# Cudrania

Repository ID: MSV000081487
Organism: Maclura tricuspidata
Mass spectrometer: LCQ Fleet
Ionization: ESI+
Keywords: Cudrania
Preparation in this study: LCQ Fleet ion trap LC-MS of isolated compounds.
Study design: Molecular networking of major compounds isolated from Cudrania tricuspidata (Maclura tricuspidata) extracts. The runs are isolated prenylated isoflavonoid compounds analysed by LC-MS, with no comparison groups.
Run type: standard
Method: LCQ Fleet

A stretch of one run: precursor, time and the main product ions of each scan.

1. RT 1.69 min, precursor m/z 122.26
110.71   100, 101.89   64,
103.97   28, 80.83   18,
109.93   15, 104.88   15,
121.95   13, 89.95   11,
78.86   6, 93.90   5,
94.89   2, 106.84   2,
59.94   2, 80.21   2,
88.91   2, 58.94   1

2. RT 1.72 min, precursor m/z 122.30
110.65   100, 101.89   76,
103.92   46, 80.82   25,
104.82   22, 78.88   14,
121.98   13, 109.87   10,
89.90   10, 88.90   5,
59.91   5, 94.89   5,
94.05   5, 111.88   4,
87.97   4, 119.09   3,
59.27   2, 90.81   2

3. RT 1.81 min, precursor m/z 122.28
110.53   100, 101.86   99,
103.98   81, 80.85   49,
104.92   34, 109.64   33,
121.98   31, 78.84   23,
89.93   21, 94.84   19,
93.93   7, 85.91   7,
58.70   5, 59.93   4,
88.96   4, 112.05   2,
106.78   2, 108.02   2

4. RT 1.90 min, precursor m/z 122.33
110.58   100, 101.91   69,
103.91   18, 80.72   14,
104.93   7, 119.30   7,
78.91   5, 89.93   4,
59.80   3, 94.92   3,
94.03   2, 111.93   1,
88.84   1

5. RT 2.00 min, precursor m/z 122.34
110.77   100, 101.87   100,
110.12   27, 103.83   14,
80.74   10, 121.96   7,
104.91   6, 89.89   4,
94.92   3, 78.82   3,
119.25   3, 94.19   2,
88.83   2, 59.75   1

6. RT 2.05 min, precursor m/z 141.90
113.78   100, 97.83   55,
131.77   4

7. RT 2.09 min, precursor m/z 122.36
110.73   100, 101.90   89,
103.90   19, 110.01   18,
80.73   10, 104.92   9,
122.04   8, 89.84   5,
94.93   3, 78.81   3,
111.97   2, 119.57   2,
89.08   2, 93.97   1,
59.88   1, 106.96   1,
118.96   1

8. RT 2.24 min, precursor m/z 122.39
110.65   100, 101.91   97,
109.99   23, 103.92   9,
80.74   6, 122.02   5,
104.94   4, 89.99   3,
78.83   3, 94.98   1

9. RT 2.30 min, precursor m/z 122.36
110.72   100, 101.94   100,
110.01   27, 104.01   17,
80.79   12, 122.06   9,
104.94   7, 78.93   3,
89.96   3, 109.08   3,
94.98   2, 119.24   1,
88.85   1, 111.92   1,
93.86   1

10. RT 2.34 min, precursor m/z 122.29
101.83   100, 110.70   99,
103.90   41, 80.79   23,
104.86   21, 89.91   16,
121.92   16, 109.83   16,
78.89   12, 94.91   7,
93.90   5, 88.90   3,
106.85   3, 58.71   2,
119.61   2, 87.71   2,
59.66   2, 85.97   2

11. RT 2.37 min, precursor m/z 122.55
101.84   100, 110.71   88,
110.10   29, 103.99   5,
80.91   4, 104.86   4,
94.93   2, 119.74   2,
108.75   2, 89.88   2,
78.76   1, 111.83   1

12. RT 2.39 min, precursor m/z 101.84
90.33   100, 99.21   41,
81.36   5, 101.89   3

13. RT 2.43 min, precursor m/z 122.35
101.88   100, 110.72   99,
110.04   21, 104.03   20,
80.80   16, 122.02   9,
104.95   9, 89.86   5,
94.95   3, 78.90   3,
119.27   2, 111.88   2,
93.93   1, 105.92   1,
107.51   1

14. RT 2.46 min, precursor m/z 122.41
101.88   100, 110.76   93,
110.14   26, 103.85   14,
80.82   9, 104.88   8,
94.96   5, 122.06   4,
109.15   3, 78.83   3,
89.96   3, 94.00   2,
88.95   2, 111.89   1,
105.82   1

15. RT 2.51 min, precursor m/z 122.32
110.75   100, 101.92   79,
110.12   26, 103.95   25,
80.81   11, 104.87   11,
122.05   9, 89.90   4,
78.89   4, 94.93   4,
93.90   3, 119.33   2,
87.97   2, 88.96   2,
118.44   1

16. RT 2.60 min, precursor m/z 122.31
110.67   100, 101.91   97,
103.95   22, 80.78   19,
110.00   17, 104.88   9,
122.02   9, 89.99   7,
78.89   7, 94.88   3,
93.97   3, 118.84   2,
59.76   2, 108.54   2,
89.04   1, 87.94   1,
119.76   1

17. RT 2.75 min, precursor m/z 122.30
110.53   100, 101.80   77,
103.89   17, 80.79   13,
104.92   7, 122.07   7,
78.88   7, 89.88   5,
118.70   2, 88.84   2,
93.90   2, 94.95   2,
106.88   2, 59.82   2,
111.35   1

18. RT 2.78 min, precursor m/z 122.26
101.88   100, 110.80   85,
103.97   49, 80.80   37,
110.06   28, 122.02   23,
104.84   19, 89.99   12,
78.89   7, 89.38   5,
94.95   5, 93.96   5,
108.96   4, 59.94   2,
87.91   2, 106.97   1,
93.06   1, 85.84   1

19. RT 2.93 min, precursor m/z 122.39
101.92   100, 110.81   77,
110.20   51, 103.93   12,
80.83   8, 104.95   6,
122.10   6, 90.02   4,
94.82   3, 119.21   3,
78.94   2, 93.67   1,
112.07   1

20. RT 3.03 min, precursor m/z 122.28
110.54   100, 101.87   58,
103.93   29, 80.78   16,
104.93   12, 122.00   12,
89.84   7, 78.94   6,
94.92   4, 93.78   3,
111.57   3, 59.88   3,
118.91   1, 108.60   1

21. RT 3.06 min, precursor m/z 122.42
110.66   100, 101.88   95,
109.99   20, 103.98   13,
80.74   8, 104.98   8,
94.90   5, 78.91   2,
89.92   2, 87.94   1

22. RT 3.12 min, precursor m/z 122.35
110.72   100, 101.90   79,
110.02   22, 103.93   20,
121.98   12, 104.99   10,
80.80   10, 89.88   7,
78.86   4, 94.02   4,
94.88   3, 59.77   2,
111.89   1, 118.54   1

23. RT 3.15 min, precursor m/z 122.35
110.74   100, 101.91   86,
110.08   23, 103.88   14,
121.98   9, 80.79   9,
104.83   7, 89.96   4,
78.90   3, 93.96   3,
94.92   3, 59.01   2,
87.78   2, 118.69   1,
88.97   1, 119.44   1

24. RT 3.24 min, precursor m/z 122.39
101.95   100, 110.79   91,
110.17   41, 103.95   15,
80.85   10, 104.88   8,
94.94   5, 78.89   3,
89.91   3, 111.89   2,
93.86   2, 119.28   1

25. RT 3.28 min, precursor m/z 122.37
110.73   100, 101.90   100,
110.10   34, 103.96   16,
80.86   13, 104.96   10,
122.02   8, 89.89   7,
94.90   6, 78.93   4,
93.97   3, 111.73   3,
87.91   2, 80.13   2,
119.39   2, 107.05   1

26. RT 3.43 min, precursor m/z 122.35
101.83   100, 110.75   100,
110.07   28, 103.90   18,
80.73   9, 104.95   7,
122.03   6, 94.95   5,
89.93   5, 78.89   4,
119.64   2, 94.10   2,
106.98   1, 59.84   1,
87.55   1, 108.75   1

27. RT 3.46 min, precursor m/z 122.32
110.68   100, 101.86   78,
80.86   15, 109.92   15,
103.94   14, 104.90   10,
122.06   7, 89.98   7,
89.10   3, 78.83   3,
59.79   2, 94.90   2,
87.83   1, 93.97   1

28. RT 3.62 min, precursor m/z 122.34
101.89   100, 110.78   81,
110.12   42, 103.92   21,
80.83   15, 104.83   9,
89.90   6, 78.90   4,
95.01   3, 93.97   3,
111.76   2, 59.85   2,
88.95   1, 80.01   1,
102.58   1

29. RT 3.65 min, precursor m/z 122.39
110.53   100, 101.89   84,
103.87   13, 80.84   9,
104.96   6, 122.09   6,
94.91   4, 89.93   3,
94.00   2, 78.81   2

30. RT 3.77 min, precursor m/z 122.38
110.61   100, 101.89   77,
103.95   12, 122.08   6,
104.90   6, 80.76   5,
94.96   3, 89.82   3,
94.05   2, 78.91   2,
118.80   1, 119.74   1
